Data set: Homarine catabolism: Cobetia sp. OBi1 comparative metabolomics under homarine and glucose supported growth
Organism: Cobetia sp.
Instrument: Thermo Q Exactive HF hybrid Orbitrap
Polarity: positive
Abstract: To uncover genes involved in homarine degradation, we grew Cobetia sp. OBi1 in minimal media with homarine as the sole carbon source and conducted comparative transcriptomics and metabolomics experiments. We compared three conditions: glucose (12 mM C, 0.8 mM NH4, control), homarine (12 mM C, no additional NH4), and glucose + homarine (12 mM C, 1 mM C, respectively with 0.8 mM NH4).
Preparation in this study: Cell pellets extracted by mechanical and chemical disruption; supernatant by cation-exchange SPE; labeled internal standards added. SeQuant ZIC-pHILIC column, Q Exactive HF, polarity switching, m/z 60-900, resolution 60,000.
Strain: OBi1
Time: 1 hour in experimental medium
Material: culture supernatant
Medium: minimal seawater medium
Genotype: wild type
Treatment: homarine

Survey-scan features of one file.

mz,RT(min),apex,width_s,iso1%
122.007,13.15,2.0e5,41,-
136.087,13.15,2.4e4,45,-
363.925,13.17,2.2e4,39,-
100.076,13.18,2.0e5,4,-
219.990,13.18,3.1e4,42,-
94.547,13.24,3.2e4,10,-
97.065,13.28,2.2e4,137,-
165.064,13.28,2.1e4,46,-
199.054,13.28,1.9e4,66,-
130.159,13.31,2.2e5,23,-
380.992,13.31,2.6e4,19,-
345.982,13.31,2.0e4,16,-
365.014,13.32,2.8e4,16,-
65.027,13.34,2.2e4,14,-
305.990,13.35,1.2e5,18,23
347.016,13.35,6.4e4,17,-
452.994,13.35,4.2e4,16,-
592.988,13.35,2.8e4,10,-
529.966,13.35,2.2e4,12,-
547.963,13.35,2.2e4,12,-
505.949,13.35,1.9e4,6,-
362.994,13.35,1.9e4,18,-
307.024,13.37,1.3e5,15,20
246.965,13.37,1.1e5,15,-
485.018,13.37,8.8e4,12,32
531.000,13.37,4.2e4,12,37
489.973,13.37,4.0e4,11,-
323.001,13.37,2.8e4,15,-
465.985,13.37,2.1e4,6,-
364.028,13.38,1.1e5,15,-
287.992,13.38,7.7e4,15,-
325.034,13.38,6.4e4,12,-
500.995,13.38,2.0e4,8,-
470.941,13.40,3.5e4,13,-
321.967,13.40,3.4e4,18,-
348.018,13.40,1.9e4,14,-
371.962,13.41,3.2e4,18,-
262.939,13.41,2.4e4,15,-
214.984,13.41,2.4e4,34,-
246.243,13.41,2.1e4,48,-
268.947,13.43,2.0e4,11,-
536.166,13.45,2.1e4,61,-
363.980,13.46,2.9e4,16,-
124.076,13.46,2.3e4,101,-
121.029,13.48,2.0e4,142,-
104.108,13.49,2.8e4,44,-
301.068,13.51,2.3e4,24,-
195.088,13.51,2.1e4,26,-
227.212,13.55,2.0e4,29,-
318.080,13.55,1.9e4,33,-
199.042,13.57,5.0e4,21,-
721.507,13.57,2.0e4,70,-
186.944,13.59,6.0e4,16,-
304.992,13.59,2.6e4,7,-
259.009,13.59,2.4e4,18,-
181.031,13.60,1.9e5,108,-
197.009,13.60,1.1e5,33,-
120.973,13.60,6.9e4,20,-
221.024,13.60,3.4e4,20,-
239.022,13.60,3.3e4,17,-
219.990,13.60,2.9e4,17,-
162.929,13.60,2.5e4,16,-
441.903,13.60,2.0e4,15,-
124.087,13.62,2.0e5,6,9
183.029,13.63,6.3e4,106,-
237.988,13.63,3.6e4,17,-
123.007,13.63,3.1e4,31,-
187.123,13.63,3.0e4,13,-
300.977,13.63,2.3e4,17,-
231.983,13.63,2.1e4,18,-
363.925,13.63,2.0e4,11,-
341.943,13.63,1.9e4,15,-
195.975,13.65,3.9e4,24,-
167.047,13.65,2.1e4,26,-
94.547,13.66,3.6e4,17,-
136.062,13.68,2.0e4,22,-
122.007,13.73,1.5e5,14,-
222.911,13.73,2.1e4,15,-
284.004,13.74,3.3e4,17,-
303.902,13.74,2.1e4,19,-
145.097,13.74,2.1e4,8,-
151.097,13.74,2.0e4,60,-
492.325,13.76,3.8e4,9,-
299.982,13.76,2.9e4,7,-
157.170,13.76,2.4e4,17,-
449.338,13.76,2.1e4,88,-
119.061,13.77,2.0e5,4,-
224.979,13.77,1.5e5,21,16
111.092,13.77,1.4e5,56,-
277.200,13.77,1.4e5,12,-
412.390,13.77,1.0e5,3,-
95.050,13.77,9.0e4,22,-
298.163,13.77,8.4e4,19,-
227.353,13.77,8.2e4,5,-
102.034,13.77,7.7e4,18,-
224.100,13.77,7.5e4,4,-
163.076,13.77,6.8e4,13,-
317.991,13.77,6.3e4,5,-
180.110,13.77,5.8e4,7,-
336.326,13.77,5.6e4,5,-
420.332,13.77,5.5e4,6,-
181.013,13.77,5.5e4,5,-
143.154,13.77,5.4e4,4,-
213.160,13.77,4.7e4,7,-
282.970,13.77,4.6e4,16,-
376.141,13.77,4.4e4,5,-
118.087,13.79,1.4e5,29,-
223.945,13.79,5.5e4,20,-
281.936,13.79,2.1e4,16,-
242.990,13.80,1.9e4,16,-
284.968,13.82,1.9e4,5,-
92.071,13.83,5.3e4,35,-
164.921,13.83,3.6e4,20,-
381.025,13.83,3.1e4,7,-
240.957,13.83,2.8e4,14,-
348.968,13.83,2.4e4,25,-
182.024,13.83,2.2e4,44,-
217.007,13.86,6.1e4,8,-
157.075,13.86,1.9e4,6,-
195.025,13.88,8.5e4,11,-
97.040,13.88,7.2e4,21,-
268.993,13.88,4.4e4,8,-
236.052,13.88,2.8e4,9,-
126.103,13.88,1.9e4,36,-
112.062,13.90,1.9e5,13,-
272.143,13.90,9.0e4,49,15
96.056,13.90,7.7e4,17,-
120.056,13.90,5.4e4,8,-
85.052,13.90,5.0e4,5,-
159.023,13.90,4.1e4,12,-
107.061,13.90,3.7e4,16,-
273.948,13.90,3.2e4,7,-
70.041,13.90,3.1e4,13,-
86.097,13.90,3.0e4,10,-
137.057,13.90,3.0e4,7,-
97.051,13.90,2.7e4,16,-
94.547,13.90,2.5e4,5,-
134.097,13.90,2.5e4,23,-
120.081,13.90,2.5e4,8,-
144.081,13.90,1.9e4,41,-
122.082,13.91,1.4e5,48,-
212.074,13.91,8.5e4,26,-
378.061,13.91,2.5e4,8,-
184.950,13.91,2.4e4,7,-
106.066,13.91,2.4e4,13,-
108.045,13.91,2.0e4,44,-
245.008,13.93,3.3e4,9,-
75.101,13.94,1.4e5,48,-
113.046,13.94,2.3e4,20,-
122.060,13.94,2.1e4,37,-
231.077,13.94,2.0e4,33,-
322.947,13.96,4.9e4,12,-
198.001,13.96,2.3e4,11,-
142.004,13.96,2.1e4,41,-
329.280,13.96,2.1e4,63,-
257.092,13.97,8.0e4,6,-
349.118,13.97,5.3e4,7,-
262.888,13.97,3.8e4,24,-
140.107,13.99,2.2e4,8,-
71.050,13.99,2.0e4,224,-
144.077,14.00,8.8e4,19,-
94.546,14.02,4.7e4,24,-
403.959,14.02,1.9e4,6,-
499.824,14.02,1.9e4,13,-
102.092,14.03,2.0e5,91,-
276.965,14.03,1.1e5,19,-
257.933,14.03,2.9e4,11,-
265.004,14.05,1.7e5,71,-
136.022,14.05,5.1e4,57,-
366.910,14.05,3.8e4,14,-
217.077,14.05,3.3e4,13,-
128.107,14.05,2.3e4,31,-
140.986,14.05,2.2e4,70,-
222.009,14.05,2.0e4,9,-
241.004,14.05,1.9e4,16,-
143.082,14.05,1.9e4,22,-
268.015,14.07,2.0e5,561,-
465.927,14.07,2.0e5,12,-
391.959,14.07,1.1e5,16,23
246.021,14.07,8.7e4,18,-
252.977,14.07,6.5e4,14,-
140.071,14.07,4.1e4,203,-
481.904,14.07,4.1e4,11,-
482.966,14.07,3.4e4,8,-
697.911,14.07,3.2e4,10,-
236.986,14.07,2.9e4,17,-
352.929,14.07,2.1e4,12,-
262.034,14.07,1.9e4,14,-
260.002,14.08,1.4e5,20,-
248.022,14.08,1.3e5,9,-
230.995,14.08,4.3e4,9,-
352.260,14.08,3.4e4,40,-
367.972,14.08,3.2e4,13,-
223.005,14.08,2.4e4,10,-
597.959,14.08,2.4e4,9,-
218.975,14.10,1.1e5,20,-
95.050,14.10,8.9e4,32,-
580.920,14.10,7.5e4,12,22
204.995,14.10,6.9e4,15,-
317.992,14.10,6.7e4,17,-
